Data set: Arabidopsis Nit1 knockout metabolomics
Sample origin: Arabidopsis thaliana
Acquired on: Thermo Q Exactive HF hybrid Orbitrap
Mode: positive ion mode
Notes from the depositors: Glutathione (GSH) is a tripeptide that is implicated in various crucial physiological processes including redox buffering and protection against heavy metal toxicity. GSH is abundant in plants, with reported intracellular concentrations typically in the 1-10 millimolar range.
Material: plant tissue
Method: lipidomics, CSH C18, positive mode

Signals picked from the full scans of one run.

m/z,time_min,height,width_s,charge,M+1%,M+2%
391.336,8.31,1.7e6,4,1,22,-
177.164,8.31,1.6e6,5,1,15,-
407.368,8.31,1.4e6,4,1,33,-
203.180,8.31,1.2e6,4,1,17,-
134.359,8.31,1.1e6,4,-,-,-
445.383,8.31,8.0e5,4,1,25,-
413.321,8.31,8.0e5,5,1,31,-
134.362,8.31,6.8e5,4,-,-,-
595.491,8.31,6.6e5,4,1,61,-
134.107,8.31,6.2e5,5,-,-,-
393.291,8.31,5.5e5,22,-,-,-
884.040,8.31,4.5e5,4,2,56,-
335.274,8.31,4.4e5,3,-,-,-
616.539,8.31,4.3e5,5,-,-,-
134.110,8.31,4.1e5,5,-,-,-
134.610,8.31,4.1e5,3,-,-,-
724.662,8.31,3.9e5,4,1,73,-
209.081,8.33,1.2e6,4,-,-,-
191.071,8.33,8.3e5,4,-,-,-
268.721,8.33,6.4e5,4,-,-,-
325.290,8.33,5.5e5,5,-,-,-
217.195,8.33,5.2e5,3,-,-,-
771.606,8.33,3.9e5,4,-,-,-
191.180,8.33,3.5e5,5,-,-,-
858.721,8.34,3.6e6,3,1,71,18
749.624,8.34,1.9e6,4,1,47,-
863.675,8.34,1.8e6,4,1,62,-
766.651,8.34,9.9e5,6,1,61,22
179.164,8.34,8.6e5,3,2,13,-
737.602,8.34,6.2e5,4,-,-,-
341.321,8.34,5.7e5,3,-,-,-
179.170,8.34,5.5e5,4,-,-,-
477.446,8.34,5.5e5,3,1,40,-
179.415,8.34,4.6e5,3,-,-,-
778.018,8.34,4.0e5,2,2,74,-
327.305,8.34,4.0e5,3,-,-,-
532.440,8.34,3.9e5,24,-,-,-
772.610,8.34,3.4e5,3,-,-,-
179.420,8.34,3.2e5,3,-,-,-
698.662,8.34,2.9e6,3,1,56,15
850.619,8.34,9.3e5,4,-,-,-
586.557,8.34,4.6e5,3,1,55,-
744.704,8.35,3.5e5,3,-,-,-
676.604,8.36,2.0e6,4,1,49,18
652.567,8.36,5.8e5,4,1,54,-
851.622,8.36,5.3e5,3,-,-,-
738.604,8.36,3.5e5,4,-,-,-
758.502,8.36,3.3e5,5,-,-,-
868.038,8.37,5.2e5,2,2,94,-
885.738,8.37,3.3e5,2,-,-,-
698.588,8.40,1.3e6,4,1,70,15
889.690,8.40,5.6e5,4,-,-,-
981.325,8.41,8.8e5,4,-,-,-
1007.291,8.41,8.1e5,4,-,-,-
981.373,8.41,3.5e5,3,-,-,-
447.348,8.41,3.4e5,20,-,-,-
409.383,8.41,9.1e5,3,1,33,-
966.256,8.41,3.3e5,3,1,71,27
1008.292,8.42,9.2e5,3,1,76,57
1031.291,8.42,9.2e5,3,1,68,79
245.315,8.42,7.5e5,3,2,52,-
245.065,8.42,7.5e5,3,-,-,-
245.565,8.42,6.7e5,3,2,34,-
245.074,8.42,4.5e5,3,-,-,-
245.324,8.42,4.3e5,3,2,48,-
245.573,8.42,3.9e5,3,-,-,-
167.034,8.43,4.7e5,10,-,-,-
864.707,8.45,2.3e6,4,1,55,19
869.665,8.45,1.4e6,3,1,61,17
714.657,8.45,6.2e5,4,1,61,-
756.994,8.47,5.3e5,4,2,83,-
718.670,8.47,6.7e5,3,1,35,-
658.614,8.47,5.3e5,3,1,50,-
696.688,8.48,7.8e5,4,1,55,-
214.071,8.51,3.6e5,13,-,-,-
839.668,8.51,3.4e5,5,-,-,-
163.133,8.52,1.8e6,44,-,-,-
214.102,8.52,1.3e6,9,-,-,-
160.023,8.52,6.5e5,49,-,-,-
195.158,8.52,3.2e5,33,-,-,-
817.612,8.53,3.8e6,5,1,61,21
795.630,8.53,3.0e6,4,1,59,23
150.027,8.53,2.8e6,2,-,-,-
841.692,8.53,5.1e5,5,1,30,-
882.735,8.53,4.0e5,3,1,65,19
918.755,8.54,1.1e6,5,1,50,19
911.654,8.54,8.5e5,4,1,62,30
840.688,8.54,5.9e5,6,-,-,-
960.804,8.54,4.0e5,4,1,71,-
214.956,8.54,3.4e5,3,-,-,-
213.230,8.54,3.2e5,5,-,-,-
917.735,8.54,4.2e5,3,-,-,-
666.583,8.55,1.0e6,4,1,48,14
240.269,8.55,5.7e5,3,-,-,-
371.241,8.57,3.4e5,22,-,-,-
214.032,8.58,3.9e5,11,-,-,-
597.489,8.59,1.2e6,4,1,42,-
599.505,8.59,8.6e5,4,1,39,-
767.655,8.59,7.3e5,8,-,-,-
522.562,8.59,5.3e5,3,1,29,-
276.199,8.59,3.2e5,26,-,-,-
766.651,8.62,1.3e6,8,-,-,-
710.646,8.62,5.8e5,4,1,48,-
747.609,8.62,3.3e5,7,-,-,-
436.343,8.62,7.3e5,20,-,-,-
779.025,8.62,3.5e5,3,2,96,-
941.654,8.64,1.3e6,5,1,61,21
746.002,8.65,6.1e5,3,2,79,-
851.675,8.65,4.1e5,4,1,46,-
1015.810,8.65,3.7e5,6,1,63,-
675.591,8.67,1.4e6,4,1,50,14
716.672,8.67,7.2e5,4,1,56,16
635.598,8.67,4.0e5,4,1,52,-
670.636,8.68,8.3e5,3,1,43,-
1042.282,8.68,3.4e5,2,-,-,-
1016.848,8.70,4.8e5,4,1,75,-
141.001,8.70,3.9e6,11,-,-,-
751.639,8.71,1.4e6,4,1,52,19
773.622,8.72,2.6e6,5,1,55,15
772.615,8.72,7.0e5,5,-,-,-
789.596,8.72,6.3e5,5,1,60,-
750.631,8.72,4.5e5,6,-,-,-
920.312,8.74,5.3e5,3,1,91,60
214.109,8.75,4.4e5,16,-,-,-
659.612,8.77,5.2e5,4,-,-,-
654.656,8.78,1.5e6,3,1,53,11
758.002,8.78,1.1e6,4,2,102,-
130.162,8.78,4.7e5,20,-,-,-
704.635,8.78,4.6e5,3,1,38,-
214.146,8.78,4.1e5,7,-,-,-
214.106,8.78,7.3e5,12,-,-,-
409.384,8.78,4.9e5,3,1,24,-
279.174,8.78,3.5e5,7,-,-,-
414.270,8.79,1.0e6,10,1,16,-
722.703,8.79,5.6e5,3,1,36,-
680.600,8.79,5.4e5,3,1,38,-
660.615,8.79,3.9e5,3,-,-,-
1021.800,8.80,4.2e5,5,1,97,-
744.686,8.80,4.1e5,3,1,54,-
1016.848,8.81,3.7e5,5,-,-,-
144.175,8.83,6.0e5,46,-,-,-
866.691,8.83,5.9e5,3,-,-,-
860.735,8.84,8.8e5,4,1,76,20
1041.272,8.86,3.5e5,3,1,71,-
865.690,8.87,1.6e6,4,-,-,-
1082.312,8.87,1.1e6,4,1,80,75
1081.310,8.87,8.9e5,4,-,-,-
263.820,8.87,7.8e5,3,-,-,-
263.570,8.87,7.8e5,3,-,-,-
264.069,8.87,7.3e5,3,2,36,-
1105.310,8.87,5.8e5,3,1,103,-
1055.404,8.87,5.1e5,3,-,-,-
263.829,8.87,4.9e5,3,2,52,-
397.384,8.87,4.6e5,5,-,-,-
264.319,8.87,4.6e5,3,-,-,-
263.579,8.87,4.5e5,3,-,-,-
264.078,8.87,4.1e5,3,-,-,-
1055.167,8.87,3.7e5,3,-,-,-
616.568,8.87,3.6e5,5,-,-,-
1126.374,8.87,3.5e5,3,-,-,-
579.294,8.87,3.3e5,10,-,-,-
866.728,8.87,3.3e6,3,1,65,20
871.680,8.87,2.1e6,3,1,64,21
230.141,8.89,3.8e5,24,-,-,-
920.772,8.92,2.0e6,4,1,61,24
599.505,8.92,3.3e5,4,1,54,-
976.834,8.92,3.3e5,3,1,45,-
279.153,8.92,7.5e5,3,-,-,-
163.133,8.93,1.8e6,25,-,-,-
913.670,8.94,1.4e6,4,1,60,24
962.820,8.94,9.1e5,4,1,71,21
919.751,8.94,7.9e5,4,-,-,-
882.735,8.94,6.9e5,3,1,58,24
223.181,8.94,3.7e5,4,-,-,-
543.494,8.94,3.3e5,4,-,-,-
764.636,8.95,3.3e5,5,1,77,-
214.080,8.97,1.6e6,12,-,-,-
704.636,8.97,5.8e5,4,1,59,-
247.167,8.97,5.6e5,251,-,-,-
214.102,8.99,1.5e6,30,-,-,-
214.109,9.00,4.4e5,3,-,-,-
918.757,9.01,3.7e5,3,-,-,-
150.027,9.02,3.0e6,6,-,-,-
130.162,9.02,3.4e5,2,-,-,-
338.233,9.03,3.5e5,25,-,-,-
746.002,9.04,1.3e6,4,2,102,-
1021.800,9.04,1.0e6,4,1,60,24
1016.846,9.04,1.0e6,6,1,76,30
773.604,9.04,4.5e5,3,1,39,-
763.575,9.04,4.3e5,4,1,45,45
409.384,9.05,2.7e6,3,1,38,-
214.033,9.05,3.9e5,27,-,-,-
130.161,9.07,3.6e5,2,-,-,-
279.174,9.08,4.1e5,8,-,-,-
686.647,9.08,6.8e5,3,1,46,-
214.065,9.09,3.6e5,6,-,-,-
413.267,9.10,4.0e6,20,1,29,6
747.608,9.10,4.8e5,6,1,53,-
579.294,9.10,3.7e5,12,-,-,-
209.081,9.11,1.2e6,3,1,14,-
191.071,9.11,8.9e5,2,-,-,-
317.115,9.11,6.7e5,20,1,21,-
1043.842,9.11,5.1e5,8,1,82,38
167.034,9.11,4.4e5,11,-,-,-
131.163,9.13,2.2e6,11,-,-,-
214.106,9.13,5.4e5,16,-,-,-
163.133,9.14,1.8e6,20,1,13,-
789.690,9.14,1.5e6,4,1,64,19
750.701,9.14,5.2e5,4,1,35,-
749.697,9.15,6.5e5,5,-,-,-
766.724,9.15,3.4e5,3,1,58,-
805.664,9.15,3.2e5,5,1,69,20
994.333,9.17,5.9e5,4,1,92,82
214.071,9.18,3.5e5,6,-,-,-
214.148,9.19,4.0e5,17,-,-,-
550.593,9.19,3.6e5,3,1,39,-
279.174,9.20,3.5e5,7,-,-,-
409.384,9.22,3.4e5,3,-,-,-
703.622,9.24,4.5e5,4,1,43,-
1156.332,9.26,1.1e6,4,1,83,63
125.591,9.26,9.1e5,3,-,-,-
125.369,9.26,8.2e5,3,-,-,-
282.574,9.26,7.1e5,3,2,36,-
282.074,9.26,6.3e5,3,-,-,-
1181.328,9.26,6.2e5,3,1,50,55
1129.435,9.26,4.6e5,2,1,95,-
282.584,9.26,4.4e5,4,-,-,-
1115.292,9.26,4.4e5,2,-,-,-
282.084,9.26,3.4e5,4,-,-,-
125.588,9.27,2.3e6,3,3,15,-
125.477,9.27,2.3e6,3,3,13,-
125.366,9.27,2.2e6,3,3,23,-
125.699,9.27,1.4e6,3,-,-,-
125.480,9.27,8.8e5,3,3,33,-
125.810,9.27,7.9e5,3,-,-,-
282.324,9.27,6.8e5,3,-,-,-
1129.464,9.27,5.1e5,3,1,99,-
282.824,9.27,4.6e5,3,2,22,-
304.212,9.27,4.6e5,2,-,-,-
1129.171,9.27,3.6e5,2,1,105,-
1155.328,9.27,8.5e5,4,-,-,-
794.683,9.27,6.7e5,5,-,-,-
1179.328,9.27,4.8e5,3,1,91,-
282.334,9.27,4.1e5,3,2,55,-
150.027,9.28,3.4e6,16,-,-,-
787.580,9.28,1.8e6,5,1,61,27
191.659,9.28,1.7e6,4,2,18,-
191.665,9.28,1.1e6,4,2,15,-
191.910,9.28,9.7e5,4,-,-,-
829.566,9.28,7.0e5,4,1,54,38
191.916,9.28,5.7e5,4,-,-,-
793.663,9.28,4.3e5,4,-,-,-
654.620,9.28,3.3e5,7,1,44,-
842.727,9.28,3.2e5,2,-,-,-
151.076,9.29,7.7e5,3,-,-,-
767.571,9.29,6.7e5,3,-,-,-
131.163,9.31,2.4e6,5,-,-,-
795.685,9.31,3.2e5,3,-,-,-
135.084,9.32,3.3e5,16,-,-,-
873.696,9.32,2.3e6,7,1,57,17
964.836,9.32,8.2e5,3,1,69,-
922.787,9.32,6.5e5,4,1,82,37
543.493,9.32,5.8e5,5,1,55,-
915.686,9.33,8.4e5,6,1,63,-
214.071,9.34,3.6e5,6,-,-,-
880.720,9.35,1.7e6,4,1,59,22
885.675,9.35,6.3e5,4,1,55,14
213.232,9.35,3.2e5,3,-,-,-
214.953,9.35,3.2e5,3,-,-,-
920.772,9.39,8.0e5,3,1,62,-
999.815,9.39,3.7e5,4,-,-,-
925.727,9.40,5.7e5,3,1,52,-
706.651,9.41,5.9e5,6,1,55,-
130.162,9.41,3.8e5,12,-,-,-
214.146,9.45,4.4e5,4,-,-,-
142.004,9.45,3.4e5,3,-,-,-
214.074,9.45,6.5e5,16,-,-,-
265.144,9.47,3.2e5,10,-,-,-
209.081,9.47,1.2e6,4,-,-,-
191.071,9.47,9.0e5,5,1,7,-
579.294,9.47,4.7e5,14,1,44,-
325.221,9.47,4.5e5,47,-,-,-
543.493,9.47,4.3e5,4,1,42,-
279.174,9.48,3.8e5,14,-,-,-
150.027,9.50,3.1e6,2,-,-,-
130.161,9.51,4.5e5,8,-,-,-
214.031,9.52,3.3e5,3,-,-,-
691.419,9.52,3.2e5,9,-,-,-
131.163,9.53,2.3e6,10,-,-,-
214.102,9.53,1.5e6,16,-,-,-
214.148,9.53,4.4e5,6,-,-,-
722.718,9.55,4.4e5,4,1,64,-
1068.351,9.57,4.9e5,4,1,103,92
410.779,9.57,3.9e5,5,2,39,-
369.352,9.58,4.0e5,3,-,-,-
1016.845,9.59,2.7e6,3,1,82,31
1021.801,9.59,2.1e6,4,1,79,32
749.625,9.59,3.9e5,2,1,75,-
981.807,9.59,3.8e5,3,1,94,32
477.447,9.59,3.3e5,4,1,43,-
772.698,9.60,4.5e5,4,1,67,-
214.109,9.60,4.0e5,18,-,-,-
214.071,9.61,4.0e5,4,-,-,-
353.305,9.63,3.8e5,3,-,-,-
133.590,9.63,3.4e5,4,3,22,-
383.331,9.65,4.0e5,4,1,17,-
1041.825,9.66,3.9e5,11,-,-,-
279.174,9.66,3.8e5,3,-,-,-
303.147,9.66,3.7e5,8,-,-,-
409.383,9.68,6.8e5,6,1,29,-
1036.870,9.68,3.3e5,10,1,90,-
279.145,9.68,4.3e5,16,-,-,-
994.860,9.70,7.5e5,7,1,77,27
999.815,9.70,5.4e5,7,-,-,-
891.686,9.70,5.1e5,3,1,54,12
917.701,9.70,3.9e5,6,-,-,-
901.727,9.70,3.9e6,6,1,66,20
1000.819,9.73,4.7e5,7,-,-,-
163.133,9.73,1.8e6,20,-,-,-
130.162,9.76,4.0e5,6,-,-,-
922.787,9.77,8.4e5,4,1,70,-
927.743,9.77,5.0e5,5,1,65,27
214.032,9.78,3.8e5,7,-,-,-
214.109,9.79,4.7e5,4,-,-,-
214.069,9.79,3.7e5,8,-,-,-
150.027,9.80,3.0e6,2,1,5,-
131.163,9.80,2.4e6,13,-,-,-
966.828,9.83,5.4e5,5,1,79,-
971.784,9.84,5.7e5,4,1,61,33
135.084,9.84,3.2e5,12,-,-,-
682.651,9.85,1.0e6,6,-,-,-
852.797,9.85,3.2e5,3,1,79,-
191.071,9.87,1.3e6,3,-,-,-
687.607,9.87,7.7e5,5,1,45,-
683.655,9.87,5.1e5,6,1,37,-
130.161,9.87,3.8e5,7,-,-,-
545.509,9.89,6.4e5,4,1,40,-
812.729,9.90,1.2e6,4,1,58,17
817.685,9.90,7.8e5,4,1,50,21
690.620,9.90,4.4e5,3,-,-,-
214.071,9.90,3.6e5,4,-,-,-
411.786,9.91,5.5e5,4,2,47,-
214.034,9.91,4.7e5,11,-,-,-
695.575,9.92,5.5e5,3,1,55,-
214.149,9.92,3.4e5,13,-,-,-
1142.370,9.93,6.3e5,3,1,111,-
709.591,9.93,5.9e5,4,1,42,-
279.174,9.93,4.2e5,12,-,-,-
135.084,9.95,3.3e5,3,-,-,-
163.133,9.98,1.8e6,21,-,-,-
214.071,9.98,4.1e5,10,-,-,-
214.030,9.98,3.4e5,7,-,-,-
131.163,10.00,2.5e6,8,-,-,-
774.715,10.00,4.5e5,4,1,52,-
477.447,10.00,3.9e5,4,1,37,-
214.146,10.00,4.3e5,5,-,-,-
779.669,10.00,3.4e5,3,1,42,-
545.509,10.01,2.5e6,4,-,-,-
817.685,10.01,8.0e5,4,1,73,24
812.729,10.01,3.3e5,5,1,66,-
149.017,10.03,3.4e5,6,-,-,-
546.513,10.03,9.8e5,4,1,21,-
872.772,10.06,3.8e6,4,1,67,23
877.727,10.06,2.3e6,4,1,56,20
846.756,10.06,9.3e5,4,1,64,21
851.711,10.06,5.2e5,4,1,58,15
905.749,10.06,3.3e5,3,-,-,-
834.714,10.07,1.5e6,4,1,80,24
839.669,10.07,3.8e5,3,1,60,-
150.027,10.07,3.4e6,5,-,-,-
213.231,10.07,3.7e5,3,-,-,-
898.787,10.08,2.4e6,7,1,59,27
903.743,10.08,1.6e6,7,1,59,-
130.162,10.10,5.0e5,11,-,-,-
214.954,10.10,3.4e5,3,-,-,-
214.031,10.10,3.2e5,2,-,-,-
678.620,10.12,4.9e5,3,1,43,-
1014.829,10.12,1.9e6,4,1,74,26
683.575,10.12,5.7e5,4,1,42,-
1019.785,10.13,1.5e6,4,1,78,26
1022.892,10.13,6.3e5,4,1,67,-
1027.847,10.13,6.0e5,4,-,-,-
747.608,10.13,3.8e5,4,1,67,-
163.133,10.15,1.8e6,4,-,-,-
929.759,10.15,4.4e5,4,1,69,-
1028.851,10.16,4.4e5,4,-,-,-
924.803,10.16,7.8e5,4,1,67,25
214.102,10.18,1.6e6,43,-,-,-
279.174,10.18,4.1e5,16,-,-,-
214.106,10.19,7.0e5,4,-,-,-
214.148,10.19,3.9e5,6,-,-,-
686.646,10.20,2.2e6,3,1,54,15
691.601,10.20,5.1e5,3,1,58,-
756.725,10.21,3.4e5,3,-,-,-
999.816,10.26,1.3e6,4,1,73,-
749.624,10.26,3.2e5,4,1,65,-
994.861,10.28,1.1e6,5,1,83,30
142.004,10.29,3.3e5,10,-,-,-
214.074,10.30,7.0e5,6,-,-,-
150.027,10.31,3.6e6,4,-,-,-
